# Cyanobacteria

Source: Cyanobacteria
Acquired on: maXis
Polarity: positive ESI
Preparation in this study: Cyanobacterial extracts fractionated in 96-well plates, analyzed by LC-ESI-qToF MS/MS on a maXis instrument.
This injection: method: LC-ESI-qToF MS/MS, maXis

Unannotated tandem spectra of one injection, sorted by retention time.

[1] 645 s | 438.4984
High [above 50% of base peak]:
438.502
Mid [10-50%]:
99.045; 127.114; 132.154; 136.036; 185.883; 189.006; 234.983; 236.162; 254.872; 282.892; 291.320; 301.152; 301.180; 305.138; 313.120; 315.157; 316.160; 334.934; 357.181; 360.076; 371.167; 399.218; 399.246; 402.258; 403.737; 423.658; 425.179

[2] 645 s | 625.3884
High [above 50% of base peak]:
625.393
Mid [10-50%]:
340.359
Low [below 10%]:
158.962; 174.092; 243.175; 252.883; 283.321; 311.289; 314.283; 315.209; 350.237; 354.376; 362.918; 372.152; 426.703; 426.966; 439.286; 488.778; 522.599; 542.325; 558.844; 580.449; 588.469; 605.452; 621.907; 622.319; 622.855; 623.869

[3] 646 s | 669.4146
High [above 50% of base peak]:
669.415
Mid [10-50%]:
158.964; 226.953; 250.167; 362.925; 667.393
Low [below 10%]:
141.165; 144.038; 163.147; 227.951; 237.105; 243.160; 243.943; 251.161; 256.957; 263.134; 279.108; 311.293; 327.000; 331.214; 430.914; 431.916; 464.914; 533.779; 566.877; 631.349; 636.893; 667.867

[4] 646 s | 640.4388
High [above 50% of base peak]:
640.442
Mid [10-50%]:
214.153; 217.190; 258.139; 277.180; 352.797; 506.839; 597.778; 606.344; 620.439; 621.467; 636.878; 637.371; 638.391
Low [below 10%]:
235.135; 330.179; 331.232; 362.930; 430.916; 441.290; 502.475; 516.900; 523.355; 571.840; 611.443; 634.123; 638.521; 638.652

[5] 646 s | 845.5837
High [above 50% of base peak]:
427.278; 441.297
Mid [10-50%]:
428.284; 429.246; 429.288; 439.282; 440.285; 442.302; 807.994
Low [below 10%]:
197.875; 203.026; 226.953; 233.028; 236.238; 251.170; 337.865; 362.930; 404.793; 423.142; 430.959; 442.366; 443.290; 455.275; 459.294; 624.854; 777.481; 781.293; 843.480

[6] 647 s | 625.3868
High [above 50% of base peak]:
625.390
Mid [10-50%]:
311.310; 555.316
Low [below 10%]:
158.961; 166.921; 178.899; 216.918; 253.871; 309.166; 311.280; 312.293; 313.271; 319.154; 340.346; 352.895; 354.901; 387.282; 404.853; 420.782; 423.006; 436.844; 441.297; 447.071; 467.229; 469.280; 585.433; 622.431; 623.338

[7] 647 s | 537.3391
High [above 50% of base peak]:
537.339
Mid [10-50%]:
168.024; 440.281; 441.294; 442.302; 466.283; 469.367; 470.364; 471.261; 489.835; 534.835; 535.307
Low [below 10%]:
122.099; 128.952; 184.897; 263.181; 284.088; 284.292; 287.106; 318.786; 336.931; 354.852; 410.221; 439.296; 471.370; 506.772; 521.325; 534.321

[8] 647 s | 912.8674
High [above 50% of base peak]:
494.563
Mid [10-50%]:
495.569; 496.568; 522.596; 523.598
Low [below 10%]:
158.966; 222.978; 226.953; 243.942; 269.084; 272.126; 275.185; 322.141; 423.043; 430.279; 439.298; 441.294; 464.892; 469.365; 493.559; 496.234; 508.574; 524.612; 537.224; 609.928; 621.306; 850.428; 909.676

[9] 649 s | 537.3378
High [above 50% of base peak]:
537.338
Mid [10-50%]:
441.296; 469.368
Low [below 10%]:
75.949; 122.064; 215.086; 216.927; 226.947; 239.092; 243.113; 265.952; 284.295; 330.830; 336.940; 338.700; 430.180; 439.283; 442.298; 479.267; 482.318; 489.800; 502.783; 512.334; 534.327; 534.492; 535.310; 535.403; 535.588

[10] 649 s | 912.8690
High [above 50% of base peak]:
494.564
Mid [10-50%]:
495.567; 496.582; 522.592
Low [below 10%]:
119.105; 158.964; 226.951; 413.267; 427.274; 428.284; 441.300; 447.884; 493.260; 494.367; 495.681; 496.235; 497.113; 498.921; 508.574; 523.599; 523.660; 524.603; 525.538; 570.437; 646.837; 765.759; 848.676; 910.580

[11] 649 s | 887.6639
High [above 50% of base peak]:
466.534; 467.532
Mid [10-50%]:
441.300; 442.305; 494.561; 495.562; 591.266; 592.260
Low [below 10%]:
189.068; 226.951; 243.930; 260.884; 315.163; 352.901; 366.910; 444.308; 456.816; 468.025; 468.552; 469.353; 481.575; 505.778; 582.864; 609.262; 610.260; 845.039; 869.558; 884.557

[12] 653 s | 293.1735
High [above 50% of base peak]:
158.964
Mid [10-50%]:
226.951; 291.156; 291.187; 293.175
Low [below 10%]:
50.067; 67.077; 71.012; 90.955; 90.976; 90.991; 124.991; 149.023; 156.943; 158.019; 158.916; 158.992; 159.975; 160.129; 178.099; 196.067; 201.111; 230.114; 233.122; 267.171; 274.238; 291.031; 291.113

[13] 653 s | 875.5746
High [above 50% of base peak]:
457.272
Mid [10-50%]:
455.270; 458.274; 459.269
Low [below 10%]:
135.000; 158.965; 226.948; 232.973; 252.870; 280.253; 288.132; 315.159; 320.856; 384.217; 404.829; 414.263; 431.907; 441.295; 456.272; 456.843; 459.061; 460.267; 697.845; 702.892; 807.558; 871.557; 873.558; 875.584

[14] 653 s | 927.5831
High [above 50% of base peak]:
441.297
Mid [10-50%]:
442.302; 443.302; 508.577; 509.286; 509.585; 522.598
Low [below 10%]:
194.227; 226.951; 235.129; 320.870; 352.912; 358.091; 509.161; 510.329; 510.585; 512.843; 523.597; 578.839; 857.567; 858.614; 859.614; 860.642; 861.598; 923.005; 923.979; 924.020; 925.619

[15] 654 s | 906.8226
High [above 50% of base peak]:
226.950; 494.562
Mid [10-50%]:
326.892; 340.221; 352.893; 362.920; 430.918; 441.301; 485.341; 494.653; 522.594; 565.238; 566.885; 625.258; 634.872; 635.883; 702.854
Low [below 10%]:
371.154; 387.282; 431.709; 492.362; 494.323; 509.293; 523.605; 670.410; 759.953; 770.928; 903.567

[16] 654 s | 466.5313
High [above 50% of base peak]:
466.533
Mid [10-50%]:
427.280
Low [below 10%]:
106.958; 111.039; 127.149; 128.151; 149.023; 167.033; 214.249; 226.952; 240.893; 242.925; 243.939; 275.166; 287.045; 288.923; 305.099; 332.831; 383.854; 403.101; 420.314; 428.288; 443.325; 463.235; 463.264; 463.295; 464.299; 464.480

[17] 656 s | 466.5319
High [above 50% of base peak]:
466.533
Mid [10-50%]:
427.288
Low [below 10%]:
96.092; 127.146; 149.027; 193.980; 204.954; 226.955; 235.019; 237.013; 247.024; 249.052; 261.045; 285.839; 329.239; 334.082; 340.729; 387.161; 393.204; 399.301; 419.299; 428.288; 429.306; 447.206; 463.297; 463.338; 464.305; 464.343

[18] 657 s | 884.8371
High [above 50% of base peak]:
466.533
Mid [10-50%]:
226.952; 441.292; 467.539
Low [below 10%]:
135.002; 143.027; 158.967; 243.073; 296.936; 298.921; 306.844; 326.878; 362.919; 426.810; 442.297; 451.218; 463.396; 465.321; 468.542; 469.253; 469.291; 471.240; 471.274; 515.909; 609.280; 797.645; 882.541; 883.334

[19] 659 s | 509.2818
High [above 50% of base peak]:
441.298
Mid [10-50%]:
442.299; 507.322
Low [below 10%]:
171.007; 172.008; 243.194; 315.152; 371.159; 374.888; 420.689; 425.134; 438.227; 440.278; 440.363; 440.747; 440.923; 441.465; 443.299; 444.307; 449.237; 463.267; 489.822; 505.796; 506.332; 506.575; 507.485; 507.524; 509.275

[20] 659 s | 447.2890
High [above 50% of base peak]:
447.290
Mid [10-50%]:
444.306; 445.282
Low [below 10%]:
207.034; 242.923; 243.943; 247.027; 274.258; 311.931; 319.151; 335.160; 335.189; 359.336; 368.819; 378.891; 411.360; 429.087; 441.784; 443.281; 444.474; 445.187

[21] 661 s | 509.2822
High [above 50% of base peak]:
441.297
Mid [10-50%]:
442.300
Low [below 10%]:
167.954; 176.006; 208.888; 280.084; 315.163; 327.144; 349.373; 367.887; 371.987; 388.246; 425.212; 425.832; 436.055; 438.656; 439.288; 440.275; 443.298; 444.310; 445.322; 483.337; 506.253; 506.392; 506.766; 506.898; 507.324; 507.592

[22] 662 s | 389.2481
High [above 50% of base peak]:
389.248
Mid [10-50%]:
149.026; 387.233
Low [below 10%]:
215.125; 242.974; 251.123; 252.962; 256.167; 273.122; 290.275; 327.184; 350.814; 364.756; 371.239; 387.161

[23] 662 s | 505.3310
High [above 50% of base peak]:
441.298
Mid [10-50%]:
505.332
Low [below 10%]:
149.031; 230.782; 234.074; 244.132; 263.046; 267.246; 271.155; 295.189; 301.166; 327.223; 334.206; 354.193; 373.713; 389.212; 393.472; 409.831; 411.691; 417.031; 422.872; 439.278; 440.284; 441.914; 442.294; 470.778; 502.516; 502.929

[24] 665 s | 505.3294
High [above 50% of base peak]:
441.296
Mid [10-50%]:
505.334
Low [below 10%]:
99.041; 195.099; 230.111; 230.175; 235.090; 284.327; 287.121; 294.936; 315.159; 323.149; 331.188; 340.380; 341.184; 351.769; 367.162; 435.228; 439.290; 442.306; 458.281; 463.396; 470.285; 472.013; 502.332; 503.287; 503.334; 503.408

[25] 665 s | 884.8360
High [above 50% of base peak]:
466.532
Mid [10-50%]:
441.293; 467.534; 468.543; 591.258; 592.261; 609.279
Low [below 10%]:
107.969; 157.155; 158.972; 226.952; 228.962; 260.884; 260.931; 291.840; 315.156; 378.883; 392.111; 399.178; 420.309; 467.406; 471.421; 475.358; 536.261; 773.207; 880.549; 881.599; 882.568

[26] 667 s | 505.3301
High [above 50% of base peak]:
441.299
Mid [10-50%]:
505.337
Low [below 10%]:
149.026; 184.889; 189.014; 217.114; 261.099; 269.271; 275.043; 298.987; 315.163; 373.282; 381.180; 389.239; 393.429; 419.306; 435.132; 439.280; 440.279; 441.372; 447.265; 447.299; 491.692; 502.375; 503.262; 503.320; 503.365; 503.534

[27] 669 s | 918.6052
High [above 50% of base peak]:
441.297; 499.301
Mid [10-50%]:
158.967; 226.951; 362.925; 442.299; 495.574; 496.576; 498.902; 500.294; 501.309; 789.986
Low [below 10%]:
227.947; 239.853; 285.234; 331.119; 430.911; 442.157; 476.092; 494.573; 498.409; 532.897; 563.986; 657.982; 677.973; 853.581; 915.592; 915.632

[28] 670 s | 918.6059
High [above 50% of base peak]:
441.296; 499.307
Mid [10-50%]:
158.965; 226.950; 362.924; 430.912; 442.296; 443.301; 494.565; 495.569; 496.564; 498.900; 500.307; 501.262; 501.310; 789.972
Low [below 10%]:
243.940; 315.154; 370.986; 387.177; 419.000; 440.883; 457.256; 467.277; 500.259; 565.960; 915.609; 916.490

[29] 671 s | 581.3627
High [above 50% of base peak]:
581.365
Mid [10-50%]:
442.301; 443.303; 579.359; 579.679
Low [below 10%]:
90.979; 165.139; 200.093; 209.080; 231.190; 254.281; 270.274; 271.148; 287.136; 315.163; 323.145; 389.235; 441.288; 444.298; 475.292; 488.893; 515.755; 517.284; 565.243; 577.221; 578.353; 579.315; 579.421

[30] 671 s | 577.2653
High [above 50% of base peak]:
441.296
Mid [10-50%]:
442.296
Low [below 10%]:
147.079; 162.127; 199.086; 230.111; 254.293; 268.915; 296.075; 303.183; 315.155; 323.149; 340.178; 347.018; 361.126; 439.280; 442.445; 443.303; 444.310; 455.396; 506.346; 516.537; 523.623; 536.583; 573.531; 574.394; 575.410; 575.484

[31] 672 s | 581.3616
High [above 50% of base peak]:
581.367
Mid [10-50%]:
441.300; 442.300; 443.306; 444.307
Low [below 10%]:
158.962; 162.119; 163.127; 164.129; 166.146; 201.102; 208.140; 226.948; 256.256; 273.178; 305.809; 306.140; 329.727; 331.852; 423.387; 430.094; 464.527; 546.854; 566.738; 578.357; 579.344; 579.427; 579.852

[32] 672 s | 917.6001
High [above 50% of base peak]:
441.296; 495.565
Mid [10-50%]:
158.973; 226.951; 362.930; 430.917; 441.374; 442.299; 494.563; 496.566; 498.903; 499.299; 500.305; 501.310; 790.005
Low [below 10%]:
189.047; 234.105; 243.946; 387.176; 433.950; 499.250; 501.251; 787.157; 789.890; 913.618; 914.610; 915.615; 917.593

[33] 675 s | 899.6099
High [above 50% of base peak]:
480.548
Mid [10-50%]:
362.929; 414.271; 441.293; 481.553; 482.561; 661.294; 899.620
Low [below 10%]:
123.094; 151.121; 312.008; 333.199; 352.083; 416.860; 430.905; 448.078; 466.542; 477.478; 480.458; 482.521; 495.561; 572.221; 583.446; 668.495; 671.492; 696.863; 762.843; 897.572

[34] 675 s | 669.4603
High [above 50% of base peak]:
669.462
Mid [10-50%]:
667.426
Low [below 10%]:
158.967; 205.111; 243.172; 249.151; 249.182; 250.168; 252.124; 295.237; 296.686; 387.255; 430.945; 441.301; 460.799; 461.876; 489.272; 498.900; 499.295; 571.022; 624.830; 655.008; 665.926; 666.371; 666.817; 667.397; 667.472; 667.549

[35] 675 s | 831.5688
High [above 50% of base peak]:
413.264; 441.295
Mid [10-50%]:
226.953; 301.141; 414.267; 442.304
Low [below 10%]:
135.009; 189.025; 205.935; 206.032; 326.795; 367.353; 407.324; 411.255; 415.191; 434.701; 443.303; 465.262; 521.803; 531.001; 556.880; 560.502; 566.877; 665.919; 708.900; 820.975; 829.527; 829.598

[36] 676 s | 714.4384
High [above 50% of base peak]:
226.951
Mid [10-50%]:
158.964; 294.940; 441.294; 714.446
Low [below 10%]:
59.068; 99.909; 154.170; 184.892; 215.090; 227.952; 228.962; 252.873; 262.107; 293.204; 297.251; 300.110; 301.180; 310.912; 428.276; 442.301; 443.292; 499.513; 647.435; 647.477; 671.220; 711.436; 712.451

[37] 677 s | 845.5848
High [above 50% of base peak]:
427.282; 441.297
Mid [10-50%]:
226.951; 362.925; 428.284; 430.913; 442.299
Low [below 10%]:
158.962; 194.241; 216.930; 240.949; 294.940; 315.147; 316.167; 351.146; 356.775; 427.338; 427.395; 429.272; 441.124; 441.216; 443.305; 515.977; 780.498; 808.007; 839.148; 843.566; 845.576

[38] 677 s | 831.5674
High [above 50% of base peak]:
413.266; 441.299
Mid [10-50%]:
301.142; 315.151; 414.270; 442.300
Low [below 10%]:
173.053; 216.918; 243.955; 284.858; 335.222; 344.228; 410.121; 411.286; 412.903; 413.207; 416.275; 430.912; 432.210; 432.285; 522.631; 531.878; 575.373; 624.880; 645.475; 702.877; 828.080; 828.423

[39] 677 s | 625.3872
High [above 50% of base peak]:
625.394
Mid [10-50%]:
622.351; 622.396; 623.386
Low [below 10%]:
90.978; 123.078; 161.099; 183.093; 241.796; 258.139; 295.699; 311.126; 311.303; 341.359; 352.902; 353.901; 354.893; 420.897; 441.304; 520.595; 533.302; 571.384; 576.357; 584.375; 601.361; 622.462; 622.717; 623.343

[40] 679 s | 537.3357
High [above 50% of base peak]:
441.300; 537.339
Mid [10-50%]:
122.093; 285.307; 442.290; 535.275; 535.324
Low [below 10%]:
105.069; 123.094; 190.857; 199.094; 200.956; 254.294; 284.301; 305.813; 351.967; 363.806; 463.246; 471.811; 482.515; 490.303; 499.306; 527.004; 534.336; 534.396; 534.811; 535.455; 535.576

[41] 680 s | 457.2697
High [above 50% of base peak]:
455.314; 457.272
Low [below 10%]:
115.086; 138.128; 234.126; 236.021; 242.977; 265.057; 274.341; 300.955; 310.754; 315.153; 390.253; 407.192; 408.353; 408.470; 413.265; 414.761; 418.894; 431.263; 431.664; 436.411; 437.405; 441.311; 454.282; 454.433; 455.069; 455.425

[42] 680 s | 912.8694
High [above 50% of base peak]:
494.567
Mid [10-50%]:
362.923; 441.298; 495.568
Low [below 10%]:
158.965; 226.955; 235.132; 237.142; 310.277; 315.148; 415.406; 425.434; 430.920; 439.277; 441.370; 442.299; 457.250; 482.523; 491.447; 494.436; 496.571; 497.560; 498.901; 499.299; 500.300; 584.384; 641.149; 909.646

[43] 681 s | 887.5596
High [above 50% of base peak]:
466.537
Mid [10-50%]:
145.029; 226.950; 269.143; 351.120; 405.855; 427.275; 441.300; 457.269; 467.536; 468.515; 469.258; 469.323; 470.329; 471.290; 514.251; 531.236; 533.379; 538.309; 559.239; 560.257; 583.888; 591.255; 608.256; 609.259; 885.032; 885.588; 887.572

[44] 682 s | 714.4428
High [above 50% of base peak]:
226.952
Mid [10-50%]:
158.964; 294.942; 441.298; 442.299; 714.452
Low [below 10%]:
118.006; 147.163; 184.893; 226.886; 252.893; 287.953; 294.792; 295.945; 296.936; 297.237; 302.255; 447.906; 447.977; 459.240; 474.382; 477.230; 524.963; 639.392; 644.409; 647.518; 651.889; 710.618

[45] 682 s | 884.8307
High [above 50% of base peak]:
466.531
Mid [10-50%]:
123.082; 430.903; 441.302; 442.303; 442.336; 462.849; 464.201; 467.537; 471.282; 532.240; 549.241; 591.248; 609.273; 610.270; 881.600; 882.582
Low [below 10%]:
158.964; 243.116; 245.949; 294.938; 326.887; 338.367; 465.218; 531.237; 559.423; 592.264; 826.510

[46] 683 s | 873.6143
High [above 50% of base peak]:
457.272
Mid [10-50%]:
441.296; 455.312; 458.273
Low [below 10%]:
226.953; 315.154; 442.300; 443.292; 451.750; 456.313; 459.274; 460.280; 871.565; 873.617

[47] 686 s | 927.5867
High [above 50% of base peak]:
441.298
Mid [10-50%]:
442.300; 509.283
Low [below 10%]:
443.304; 508.581; 509.585; 510.287; 859.603; 860.604; 923.014

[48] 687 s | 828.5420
High [above 50% of base peak]:
413.264; 441.297
Mid [10-50%]:
414.263; 415.273; 442.300; 828.550
Low [below 10%]:
217.927; 242.914; 243.942; 343.125; 409.307; 417.730; 437.781; 441.152; 443.317; 456.106; 482.313; 554.271; 663.467; 665.477; 723.420; 755.964; 765.516; 824.611; 825.514; 825.938; 825.975; 826.951

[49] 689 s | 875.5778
High [above 50% of base peak]:
457.272
Mid [10-50%]:
441.298; 442.300; 455.314; 458.274; 459.273
Low [below 10%]:
226.951; 315.155; 431.941; 443.298; 456.314; 457.209; 460.274; 872.561; 873.628

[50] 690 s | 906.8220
High [above 50% of base peak]:
494.564
Mid [10-50%]:
226.951; 362.924; 441.304; 488.878; 537.242; 903.559
Low [below 10%]:
107.967; 218.916; 262.175; 352.903; 429.116; 458.528; 489.368; 489.879; 492.389; 493.534; 520.245; 521.230; 522.622; 587.298; 624.227; 634.884; 770.860; 837.584; 855.556; 903.883; 904.620

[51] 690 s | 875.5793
High [above 50% of base peak]:
457.272
Mid [10-50%]:
441.296; 455.313; 458.276; 459.272
Low [below 10%]:
315.162; 329.166; 442.299; 443.306; 455.251; 456.314; 457.412; 460.271; 461.289; 462.154; 873.575; 873.614
